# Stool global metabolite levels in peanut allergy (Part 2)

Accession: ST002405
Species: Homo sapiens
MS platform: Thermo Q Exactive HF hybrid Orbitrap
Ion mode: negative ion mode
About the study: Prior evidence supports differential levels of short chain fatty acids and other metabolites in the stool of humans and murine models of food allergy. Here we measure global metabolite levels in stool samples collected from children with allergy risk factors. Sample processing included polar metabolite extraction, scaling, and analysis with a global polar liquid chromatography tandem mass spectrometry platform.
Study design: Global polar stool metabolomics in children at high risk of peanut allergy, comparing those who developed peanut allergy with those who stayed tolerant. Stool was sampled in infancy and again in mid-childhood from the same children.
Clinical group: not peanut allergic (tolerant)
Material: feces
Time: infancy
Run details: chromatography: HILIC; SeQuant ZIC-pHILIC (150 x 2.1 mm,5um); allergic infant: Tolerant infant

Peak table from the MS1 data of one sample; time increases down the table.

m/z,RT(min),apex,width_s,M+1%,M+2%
94.9965,27.95,2.8e4,10,-,-
91.0055,27.97,3.8e4,12,-,-
160.9848,28.01,8.6e4,5,-,-
89.0078,28.01,6.6e4,8,-,-
129.0549,28.01,6.4e4,15,-,-
95.9791,28.01,5.9e4,19,-,-
101.0235,28.01,4.4e4,28,-,-
96.9764,28.01,3.3e4,10,-,-
115.0391,28.03,4.0e4,17,-,-
129.0913,28.03,3.0e4,17,-,-
134.9604,28.05,7.0e4,23,-,-
117.0184,28.05,5.8e4,10,-,-
89.0387,28.07,7.9e4,7,-,-
116.9360,28.07,7.3e4,5,-,-
122.9668,28.07,3.6e4,12,-,-
161.9441,28.10,2.9e4,11,-,-
91.0387,28.12,1.1e5,10,-,-
89.0382,28.12,7.4e4,13,-,-
94.9963,28.12,3.3e4,36,-,-
304.8695,28.12,3.0e4,22,-,-
93.0178,28.14,4.2e4,9,-,-
120.9715,28.16,3.9e4,17,-,-
91.0056,28.19,3.4e4,13,-,-
128.0345,28.19,2.8e4,23,-,-
260.8795,28.21,6.0e4,66,-,-
162.9392,28.21,5.5e4,63,-,-
91.0388,28.23,1.1e5,7,-,-
89.0386,28.23,7.4e4,8,-,-
129.0548,28.25,4.9e4,13,-,-
326.8510,28.25,3.9e4,19,-,-
98.0237,28.25,3.1e4,13,-,-
93.0177,28.25,2.9e4,8,-,-
151.0396,28.25,2.9e4,15,-,-
92.0334,28.27,3.8e4,30,-,-
105.9351,28.27,3.0e4,14,-,-
89.0384,28.30,7.1e4,8,-,-
96.9763,28.30,3.9e4,13,-,-
92.0334,28.36,3.6e4,17,-,-
91.0388,28.38,1.0e5,17,-,-
310.8774,28.38,3.8e4,28,-,-
244.9055,28.41,5.8e4,31,-,-
115.0392,28.41,3.6e4,25,-,-
122.9667,28.45,1.4e5,13,-,-
128.0346,28.45,3.0e4,27,-,-
120.9716,28.47,4.6e4,29,-,-
161.0450,28.50,3.0e4,27,-,-
101.0234,28.54,4.1e4,19,-,-
89.0386,28.56,7.2e4,20,-,-
129.0549,28.56,4.5e4,20,-,-
96.9763,28.56,3.9e4,8,-,-
115.0392,28.56,3.7e4,35,-,-
96.9591,28.58,3.2e4,63,-,-
89.0085,28.61,6.5e4,23,-,-
94.9632,28.61,3.8e4,37,-,-
93.0178,28.67,4.6e4,12,-,-
89.0383,28.74,6.2e4,11,-,-
129.0550,28.81,4.9e4,16,-,-
101.0234,28.81,4.0e4,15,-,-
151.0394,28.81,2.9e4,37,-,-
94.9967,28.81,2.8e4,12,-,-
122.9667,28.83,2.0e5,85,-,-
89.0080,28.85,7.2e4,32,-,-
91.0051,28.85,3.2e4,16,-,-
89.0391,28.87,4.4e4,12,-,-
120.9715,28.87,4.3e4,13,-,-
96.9764,28.90,3.1e4,19,-,-
101.0234,28.92,3.9e4,5,-,-
161.0447,28.92,3.3e4,16,-,-
98.0237,28.96,2.9e4,40,-,-
96.9762,28.99,3.0e4,7,-,-
91.0388,29.01,1.1e5,76,-,-
91.0365,29.01,3.3e4,31,-,-
128.0345,29.01,2.9e4,16,-,-
129.0549,29.03,4.3e4,22,-,-
160.9488,29.03,4.1e4,23,-,-
93.0178,29.14,3.5e4,15,-,-
91.0054,29.16,3.0e4,9,-,-
89.0084,29.18,6.4e4,9,-,-
91.0369,29.18,3.0e4,9,-,-
120.9716,29.20,3.9e4,9,-,-
115.0392,29.20,3.3e4,48,-,-
140.9649,29.25,8.6e4,63,9,-
89.0385,29.25,7.4e4,11,-,-
128.0346,29.27,3.1e4,8,-,-
94.9960,29.27,3.0e4,4,-,-
96.9762,29.29,3.3e4,9,-,-
93.0178,29.36,4.1e4,10,-,-
120.9715,29.41,4.8e4,37,-,-
143.0707,29.41,4.2e4,16,-,-
94.9631,29.41,3.6e4,26,-,-
91.0369,29.43,3.2e4,15,-,-
89.0082,29.48,7.4e4,7,-,-
117.0184,29.48,6.0e4,45,-,-
96.9763,29.48,3.3e4,10,-,-
91.0054,29.50,3.3e4,24,-,-
128.0345,29.50,2.9e4,22,-,-
96.9764,29.54,3.0e4,15,-,-
89.0083,29.57,7.2e4,7,-,-
94.9626,29.61,3.5e4,11,-,-
89.0080,29.68,7.0e4,13,-,-
129.0548,29.72,5.2e4,19,-,-
89.0389,29.74,6.9e4,12,-,-
89.0086,29.74,4.4e4,11,-,-
94.9633,29.74,2.9e4,11,-,-
96.9590,29.74,2.9e4,25,-,-
89.0383,29.79,7.5e4,24,-,-
101.0234,29.79,4.3e4,56,-,-
93.0178,29.81,4.8e4,31,-,-
129.0914,29.88,3.2e4,12,-,-
